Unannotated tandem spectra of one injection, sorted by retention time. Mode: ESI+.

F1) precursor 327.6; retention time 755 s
# dominant
327.6
# major
327.7
# trace
327.5 327.5 327.5 327.4 264.2 263.2 246.1 236.1 173.5 173.5 133.2 89.1

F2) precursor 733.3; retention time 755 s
# dominant
547.9 133.2 89.1
# major
733.3 548.9 177.3
# minor
395.5 393.5 221.4 173.5 173.5 131.2 130.2 87.1

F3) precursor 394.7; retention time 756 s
# dominant
195.3 89.1
# major
227.4 133.2
# minor
394.7 377.7 228.4 196.3 177.3 173.5 151.2 107.2 87.1 71.2

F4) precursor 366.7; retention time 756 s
# dominant
349.6 195.3 89.1
# major
133.2 85.2 71.2
# minor
366.8 350.6 243.5 196.3 177.3 151.2 107.2 90.2

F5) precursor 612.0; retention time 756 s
# dominant
273.4
# major
274.4 271.4
# minor
612.0 442.7 440.7 259.4
# trace
272.4 213.3

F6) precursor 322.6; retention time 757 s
# dominant
151.2 89.1
# major
305.6 133.2 85.2 71.2
# minor
306.6 243.5 130.2 107.2
# trace
282.5 173.5 99.2

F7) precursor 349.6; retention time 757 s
# dominant
151.2 137.2 89.1
# major
349.5 195.3 133.2 85.2 71.2
# minor
349.6 227.4 173.5 147.2 146.8 130.2

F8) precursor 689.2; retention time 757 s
# dominant
503.8 133.2 89.1
# major
689.2 504.8 177.3
# minor
459.7 283.5 221.4 173.5 134.2 131.2 130.2 87.1

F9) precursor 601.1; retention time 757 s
# dominant
133.2 89.1
# major
416.7 415.7 177.3 173.5 134.2
# minor
417.7 327.5 311.6 283.5 178.3 130.2 90.2

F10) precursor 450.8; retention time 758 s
# dominant
173.3
# major
327.6 255.5 173.5
# minor
450.8 433.7 328.6 256.5 174.3 151.2 133.2 89.1
# trace
185.3

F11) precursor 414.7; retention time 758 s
# dominant
271.4
# major
397.7 173.5 165.3 133.2 121.2 89.1 71.2
# minor
414.7 369.5 272.4 209.3 173.5 85.2

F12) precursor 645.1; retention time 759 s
# dominant
645.1 459.7 133.2 89.1
# major
460.7 177.3
# minor
415.7 371.6 221.4 134.2 131.2 130.2 87.1
# trace
628.1

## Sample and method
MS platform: Orbitrap ID-X
Run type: pooled QC
Method: Orbitrap ID-X, positive mode, MS2
Study: DOM Interlab-LCMS 2021 - lab13
Tags: DOM, Interlab study
